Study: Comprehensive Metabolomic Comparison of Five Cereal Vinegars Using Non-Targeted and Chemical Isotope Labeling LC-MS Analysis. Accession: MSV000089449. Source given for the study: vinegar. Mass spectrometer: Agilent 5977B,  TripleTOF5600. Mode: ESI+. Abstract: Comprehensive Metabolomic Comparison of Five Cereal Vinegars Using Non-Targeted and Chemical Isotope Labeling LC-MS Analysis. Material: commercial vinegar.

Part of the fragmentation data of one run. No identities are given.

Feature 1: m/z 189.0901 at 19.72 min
[128.0601,100%]
[143.0820,24%]
[127.0532,22%]
[115.0524,13%]
[141.0701,11%]
[77.0380,5%]

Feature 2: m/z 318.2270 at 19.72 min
[300.2274,100%]
[230.8942,70%]
[300.2347,40%]
[131.0801,40%]
[170.1000,30%]
[93.0688,22%]
[77.0418,10%]

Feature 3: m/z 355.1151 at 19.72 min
[323.0954,100%]
[267.0059,83%]
[305.0812,71%]
[73.0487,67%]
[205.0601,51%]
[255.0913,48%]
[355.1160,48%]
[279.0988,42%]
[250.9681,40%]
[337.1329,37%]
[268.9764,33%]
[262.0616,33%]
[234.0746,31%]
[337.1057,28%]
[179.0818,27%]
[165.0742,26%]
[292.0732,26%]
[168.0621,20%]
[309.1347,18%]
[266.9887,17%]
[249.0941,16%]
[247.0780,16%]
[229.0409,15%]
[91.0522,12%]
[140.1066,12%]
[112.0797,11%]
[264.0770,8%]
[224.0946,8%]

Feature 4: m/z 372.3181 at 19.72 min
[267.9971,100%]
[356.0761,41%]
[251.9687,36%]
[282.0561,34%]
[266.9979,33%]
[250.9660,31%]
[73.0494,28%]
[249.9903,22%]
[74.0516,13%]
[266.0254,10%]
[265.0388,10%]
[178.9666,9%]
[353.9820,8%]
[281.0331,7%]
[192.0096,6%]
[291.1906,5%]
[278.9727,5%]
[148.0695,5%]
[240.1473,5%]
[133.0128,5%]
[223.2355,4%]
[207.0280,4%]
[191.9929,4%]

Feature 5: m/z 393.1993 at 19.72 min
[149.0241,100%]
[375.1952,63%]
[136.0746,57%]
[182.0839,55%]
[150.0218,45%]
[123.0498,18%]
[165.0512,16%]
[166.9297,11%]
[134.0601,9%]

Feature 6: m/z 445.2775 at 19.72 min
[341.0219,100%]
[73.0474,14%]
[277.2170,14%]
[207.0306,12%]
[70.0637,7%]

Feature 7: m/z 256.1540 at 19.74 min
[210.1480,100%]
[154.0838,93%]
[168.1016,37%]
[97.0649,35%]
[256.1552,18%]
[140.9106,15%]
[140.9279,14%]
[180.0794,12%]
[84.9603,11%]
[69.0716,10%]
[55.9345,4%]
[214.9118,4%]

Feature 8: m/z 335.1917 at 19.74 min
[120.0835,100%]
[317.1392,72%]
[289.0650,53%]
[149.0191,38%]
[289.1094,23%]
[103.0526,18%]
[166.0884,17%]
[149.0272,16%]
[77.0436,16%]
[105.0713,14%]
[206.0620,13%]
[181.0494,12%]
[79.0528,12%]
[72.0838,11%]
[91.0539,9%]
[93.0735,4%]

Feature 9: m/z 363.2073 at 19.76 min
[363.2124,100%]
[345.1349,97%]
[146.0586,63%]
[251.0413,42%]
[103.0573,27%]
[57.0702,20%]

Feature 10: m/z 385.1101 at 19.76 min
[385.1111,100%]
[342.0886,30%]
[341.0794,22%]
[367.1588,15%]
[349.2239,15%]
[282.1272,13%]
[349.1640,9%]
[221.0795,9%]
[70.0673,8%]
[370.0681,8%]
[367.1823,8%]
[249.0874,6%]
[129.0674,5%]
[349.1303,4%]

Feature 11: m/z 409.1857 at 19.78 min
[371.2096,100%]
[353.1939,79%]
[373.1938,69%]
[349.1947,56%]
[167.0586,52%]
[351.1992,30%]
[266.1362,26%]
[353.2186,22%]
[307.0648,21%]
[195.0471,17%]
[189.0495,16%]
[159.1158,15%]
[409.1820,8%]
[363.2190,8%]

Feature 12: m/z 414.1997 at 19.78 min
[315.1341,100%]
[221.1349,93%]
[136.0445,58%]
[245.1163,39%]
[144.0951,30%]
[317.0378,22%]
[315.1534,22%]
[290.0663,21%]
[79.0602,17%]
[108.0356,7%]
[108.0444,7%]

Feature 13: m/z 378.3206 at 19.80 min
[340.2088,100%]
[304.1955,63%]
[340.2240,61%]
[358.2214,56%]
[279.2309,55%]
[297.2357,34%]
[262.0959,21%]
[360.2507,19%]
[324.2084,18%]
[169.0634,17%]
[360.1743,13%]
[322.1901,12%]
[95.0829,10%]
[185.0552,9%]
[162.0905,8%]
[322.2192,6%]
[220.1006,5%]
[165.0243,4%]

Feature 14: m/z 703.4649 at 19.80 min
[371.2097,100%]
[703.4648,33%]
[353.2014,13%]

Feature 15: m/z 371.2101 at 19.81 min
[371.2098,100%]
[353.1973,70%]
[266.9992,46%]
[335.1877,46%]
[250.9659,20%]
[355.0719,16%]
[73.0490,14%]
[351.1771,9%]
[281.0480,8%]
[248.9875,8%]
[265.0204,6%]
[317.1708,5%]
[305.1774,5%]
[205.0132,5%]
[133.0127,4%]
[178.9657,4%]
[195.0701,4%]
[129.0553,4%]
[207.0331,3%]
[351.1961,3%]
[149.0404,3%]
[147.0629,3%]
[251.1030,3%]
[237.0839,3%]

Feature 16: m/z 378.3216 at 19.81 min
[340.2147,100%]
[371.2188,28%]
[342.2063,26%]
[358.2296,20%]
[304.2026,14%]
[297.2449,11%]
[322.1990,10%]
[342.2216,8%]
[335.1857,8%]
[316.1628,8%]
[211.0646,6%]
[360.2089,5%]
[322.1798,5%]
[141.0629,5%]
[256.1078,5%]

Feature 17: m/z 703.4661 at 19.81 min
[371.2105,100%]
[703.4644,27%]
[353.1986,13%]

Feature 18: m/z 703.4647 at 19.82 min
[371.2105,100%]
[703.4644,34%]
[353.1997,13%]

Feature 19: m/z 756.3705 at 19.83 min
[756.3802,100%]
[598.2299,34%]
[424.1677,33%]
[598.2579,31%]
[355.2422,25%]
[596.2281,14%]
[386.1724,13%]
[736.4025,11%]
[371.2100,11%]
[423.0956,10%]
[720.3676,9%]
[424.2167,9%]
[554.1901,8%]
[423.1906,7%]
[736.4158,7%]
[351.1906,6%]
[424.0772,5%]
[228.0359,5%]
[387.1902,5%]
[372.1954,5%]
[371.2376,5%]
[369.1766,5%]
[353.1975,5%]
[371.1927,4%]
[424.2385,3%]
[738.2476,2%]
[736.4503,2%]
[356.2303,2%]

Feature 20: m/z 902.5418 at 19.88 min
[902.5479,100%]
[563.2787,14%]
[884.3616,10%]
[443.2857,8%]
[562.2739,5%]
[562.2892,4%]
[771.4564,4%]
[676.3857,4%]
[563.3121,4%]
[245.1342,3%]
[318.1599,2%]
[675.3649,2%]
[630.3503,2%]
[302.1396,2%]
[899.6555,2%]
[884.4938,2%]
[489.2771,2%]
[217.1250,2%]
[444.2791,2%]
[360.2182,2%]
[460.2961,1%]
[248.1469,1%]
[214.1517,1%]
[213.1554,1%]
[187.0747,1%]
[303.1457,1%]
[629.2098,1%]
[563.2541,1%]

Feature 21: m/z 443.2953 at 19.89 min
[443.2988,100%]
[333.1679,13%]
[237.0857,11%]
[351.1800,11%]
[397.1835,8%]
[243.2114,6%]
[211.0545,4%]
[353.1968,4%]
[144.0996,3%]
[383.2763,3%]
[425.2236,2%]
[333.1785,2%]
[154.0807,1%]
[70.0696,1%]

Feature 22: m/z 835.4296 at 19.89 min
[486.2271,100%]
[835.4399,95%]
[557.2623,93%]
[670.3715,27%]
[670.3423,26%]
[429.2234,25%]
[429.1980,18%]
[670.3979,14%]
[577.3392,14%]
[299.1747,14%]
[372.1837,13%]
[817.4584,9%]
[344.1892,8%]
[458.2473,8%]
[683.1656,8%]
[529.2582,7%]
[817.3829,6%]
[458.2210,6%]

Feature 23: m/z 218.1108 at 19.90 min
[200.1304,100%]
[156.0982,24%]
[84.0838,23%]
[128.1120,12%]
[83.0516,10%]
[152.1113,7%]
[70.0702,6%]
[56.0528,5%]

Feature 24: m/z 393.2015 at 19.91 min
[165.0539,100%]
[120.0812,91%]
[136.0788,77%]
[311.1579,74%]
[182.0786,53%]
[150.0248,44%]
[57.0715,41%]
[149.0197,29%]
[72.0841,20%]
[112.9652,19%]
[69.0714,5%]

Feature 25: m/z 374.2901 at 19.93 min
[268.9924,100%]
[160.1080,91%]
[358.0583,58%]
[252.9625,48%]
[269.9912,36%]
[268.0122,29%]
[73.0448,26%]
[216.1583,26%]
[311.1592,23%]
[251.9748,21%]
[223.9294,20%]
[181.9631,18%]
[87.1010,16%]
[74.0484,15%]
[74.0594,7%]
[143.0697,5%]
[109.0976,5%]

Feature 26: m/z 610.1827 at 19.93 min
[355.0694,100%]
[281.0508,51%]
[267.0002,46%]
[400.9690,26%]
[221.0815,21%]
[415.0228,18%]
[250.9563,12%]
[73.0472,10%]
[326.9694,9%]
[147.0648,7%]
[400.9949,7%]

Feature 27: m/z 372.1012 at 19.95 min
[267.9998,100%]
[251.9672,39%]
[356.0691,38%]
[73.0492,33%]
[249.9876,28%]
[266.9954,25%]
[356.0826,20%]
[266.0281,20%]
[74.0504,18%]
[319.2192,15%]
[250.9679,15%]
[267.0097,15%]
[223.9288,13%]
[223.9436,11%]
[282.0635,10%]
[281.0474,10%]
[129.0570,10%]
[222.9412,10%]
[208.0392,9%]
[282.0467,9%]
[133.0205,9%]
[179.9653,9%]
[248.9920,8%]
[152.0630,7%]
[98.9857,6%]
[355.0702,6%]
[191.0072,6%]
[284.9969,5%]

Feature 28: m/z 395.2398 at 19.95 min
[282.0905,100%]
[272.0903,98%]
[333.2238,72%]
[377.2386,39%]
[295.1906,34%]

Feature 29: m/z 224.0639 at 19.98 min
[208.0355,100%]
[192.0036,55%]
[190.9989,19%]
[165.9831,12%]
[161.9525,12%]
[80.0490,8%]
[73.0456,5%]
[132.9196,4%]

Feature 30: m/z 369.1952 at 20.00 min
[369.1908,100%]
[211.0528,24%]
[209.0712,21%]
[281.1112,21%]
[315.1612,15%]
[299.1165,14%]
[237.0768,13%]
[195.0730,12%]
[56.9704,11%]
[263.0918,10%]
[223.1006,9%]
[281.0947,9%]
[351.1704,8%]
[139.0527,5%]
[101.0576,4%]
[333.1864,4%]
[238.9852,3%]
[79.0552,2%]

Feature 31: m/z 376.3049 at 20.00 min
[358.2370,100%]
[302.1748,23%]
[115.0529,12%]
[258.1399,10%]
[148.0712,10%]
[330.2331,9%]
[156.0884,8%]
[157.1083,6%]
[70.0689,5%]
[183.1175,4%]
[295.2201,4%]
[162.0851,4%]
[277.2048,4%]

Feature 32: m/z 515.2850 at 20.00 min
[144.1008,100%]
[515.2800,62%]
[120.0798,44%]
[70.0677,30%]
[291.1653,30%]
[469.1308,15%]
[291.1796,8%]
[372.1915,5%]

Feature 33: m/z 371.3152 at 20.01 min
[266.9981,100%]
[250.9674,48%]
[355.0719,35%]
[73.0482,32%]
[281.0500,21%]
[248.9862,14%]
[265.0169,14%]
[222.9342,10%]
[129.0530,10%]
[147.0619,8%]
[133.0134,6%]
[178.9700,6%]
[192.9754,5%]
[101.0603,4%]

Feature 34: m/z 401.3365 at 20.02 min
[401.3338,100%]
[383.3215,40%]
[384.3097,27%]
[366.2968,25%]
[365.3030,14%]
[348.2892,12%]
[72.0836,11%]
[226.1687,4%]
[383.3457,4%]
[348.3027,4%]
[288.1145,3%]
[288.1330,3%]
[67.0606,2%]

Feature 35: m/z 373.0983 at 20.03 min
[268.9976,100%]
[357.0707,87%]
[252.9665,74%]
[266.9983,46%]
[73.0478,40%]
[270.9765,37%]
[283.0467,32%]
[250.9870,25%]
[207.0052,18%]
[267.0179,13%]
[249.9770,11%]
[74.0498,11%]
[224.9294,11%]
[209.0325,10%]
[180.9672,9%]
[197.1401,7%]
[192.9857,7%]
[75.0454,7%]
[149.0439,6%]
[133.0148,6%]
[268.0121,6%]
[214.0924,5%]
[148.0626,4%]

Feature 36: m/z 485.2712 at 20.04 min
[485.2649,100%]
[467.2156,16%]
[422.1571,8%]
[196.0751,5%]
[393.3057,4%]

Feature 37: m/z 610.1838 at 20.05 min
[355.0680,100%]
[266.9975,36%]
[610.1783,36%]
[281.0522,30%]
[147.0657,18%]
[221.0891,13%]
[400.9884,12%]
[268.9739,11%]
[73.0488,10%]
[415.0321,10%]
[221.0787,9%]
[400.9732,9%]
[334.1257,7%]
[326.9621,7%]
[511.2047,7%]
[229.1603,6%]

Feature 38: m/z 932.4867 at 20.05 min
[654.3235,100%]
[932.4795,99%]
[767.4033,87%]
[583.2813,62%]
[526.2646,31%]
[469.2415,20%]
[583.3088,16%]
[914.4983,15%]
[233.1650,15%]
[441.2593,13%]
[914.4506,11%]
[626.3376,10%]
[555.2953,8%]
[441.2410,8%]
[724.3842,7%]
[271.1732,6%]
[299.1678,6%]
[418.2391,6%]
[120.0811,5%]
[464.2642,5%]
[446.2343,4%]
[423.2445,4%]
[209.0943,4%]
[577.3144,4%]
[555.2535,4%]

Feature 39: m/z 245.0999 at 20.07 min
[120.0817,100%]
[70.0677,48%]
[154.0739,37%]
[137.0736,15%]
[72.0778,11%]
[153.0687,11%]
[55.0577,6%]
[217.1291,6%]
[170.0935,6%]

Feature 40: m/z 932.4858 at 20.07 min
[654.3196,100%]
[583.2908,54%]
[767.3813,28%]
[767.4128,16%]
[526.2751,12%]
[469.2469,11%]
[526.2515,11%]
[555.2858,11%]
[441.2504,10%]
[441.2366,10%]
[577.3165,7%]
[914.4832,6%]
[233.1622,6%]
[626.3296,6%]
[233.1778,6%]
[271.1815,4%]
[120.0812,4%]
[328.1660,4%]

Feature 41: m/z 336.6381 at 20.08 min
[120.0795,100%]
[269.0687,49%]
[207.0961,34%]
[317.1108,21%]
[295.0923,20%]
[266.1301,19%]
[164.0405,19%]
[103.0546,18%]
[213.0323,17%]
[188.0358,16%]
[186.0247,16%]
[269.0794,15%]
[124.0066,13%]
[158.0255,11%]
[263.1249,10%]
[215.9818,9%]
[214.0511,9%]
[203.0446,8%]
[167.0109,8%]
[70.0637,7%]
[268.0737,7%]
[136.0076,7%]
[132.1024,7%]
[270.0665,5%]
[56.9652,4%]
[93.0697,4%]

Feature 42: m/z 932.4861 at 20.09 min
[654.3157,100%]
[932.4932,68%]
[767.4188,67%]
[583.2879,56%]
[767.3790,30%]
[441.2460,26%]
[526.2772,21%]
[233.1664,17%]
[526.2411,14%]
[654.3522,12%]
[464.2611,11%]
[577.3370,9%]
[469.2473,8%]
[356.1732,7%]
[555.2860,6%]
[626.3423,5%]
[914.4415,5%]
[914.5055,5%]
[318.1773,5%]
[441.2774,5%]

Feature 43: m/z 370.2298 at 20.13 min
[370.2245,100%]
[223.0867,31%]
[196.0685,17%]
[253.9465,9%]
[251.0760,9%]
[251.0871,4%]
[85.0654,3%]

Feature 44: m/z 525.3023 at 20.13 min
[525.2982,100%]
[363.2582,7%]

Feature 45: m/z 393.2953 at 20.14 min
[393.2958,100%]
[149.0303,26%]
[331.2109,13%]
[311.1740,13%]
[151.0263,12%]
[150.0250,12%]
[123.1124,11%]
[144.0943,9%]

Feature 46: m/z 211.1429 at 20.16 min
[169.0719,100%]
[193.0750,98%]
[70.0697,76%]
[211.1420,73%]
[115.0512,70%]
[140.0486,63%]
[167.0595,63%]
[168.0701,52%]
[98.0557,40%]
[192.0660,35%]
[128.0624,27%]
[192.0766,23%]
[151.8977,17%]
[56.9670,15%]
[183.1528,14%]
[166.0607,13%]
[166.0683,13%]
[154.0762,8%]
[68.0524,8%]
[137.1125,8%]
[91.0553,6%]
[77.0449,6%]
[183.1448,5%]

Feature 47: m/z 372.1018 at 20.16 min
[267.9977,100%]
[251.9647,48%]
[73.0488,44%]
[356.0712,42%]
[267.0010,33%]
[249.9940,31%]
[266.0198,31%]
[282.0468,24%]
[250.9636,23%]
[74.0474,15%]
[356.0534,15%]
[207.0296,11%]
[281.0462,11%]
[266.9825,11%]
[129.0520,11%]
[179.9677,11%]
[133.0103,10%]
[223.9443,8%]
[269.9761,7%]
[208.0366,7%]
[248.9895,7%]
[355.1021,6%]
[355.1234,6%]
[193.9820,6%]
[117.0583,6%]
[178.9666,6%]
[269.9645,6%]
[245.1021,5%]

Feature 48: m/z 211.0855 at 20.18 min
[211.0883,100%]
[169.0742,95%]
[193.0774,80%]
[140.0480,32%]
[70.0696,29%]
[167.0585,20%]
[168.0675,19%]
[192.0670,13%]
[56.9710,12%]
[115.0537,12%]
[167.0784,11%]
[116.0557,9%]
[166.0539,8%]
[98.0582,7%]
[107.0566,6%]
[70.0621,5%]

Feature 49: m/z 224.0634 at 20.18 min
[192.0011,100%]
[208.0328,75%]
[207.0263,27%]
[190.9957,14%]
[119.9990,10%]
[163.9655,9%]
[118.9979,8%]
[165.9789,7%]
[133.0019,7%]
[118.0366,7%]
[115.0037,7%]
[146.0389,6%]
[177.9806,5%]
[145.0307,5%]
[73.0510,4%]
[178.0606,4%]

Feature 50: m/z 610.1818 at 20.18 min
[355.0692,100%]
[610.1733,43%]
[266.9991,35%]
[221.0799,17%]
[384.9666,16%]
[281.0493,15%]
[400.9778,15%]
[326.9678,13%]
[147.0664,11%]
[415.0439,11%]
[577.1414,10%]
[371.0981,10%]
[73.0486,7%]
[281.0352,5%]

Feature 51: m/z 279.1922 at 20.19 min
[149.0235,100%]
[201.0455,15%]
[121.0318,9%]
[65.0400,5%]
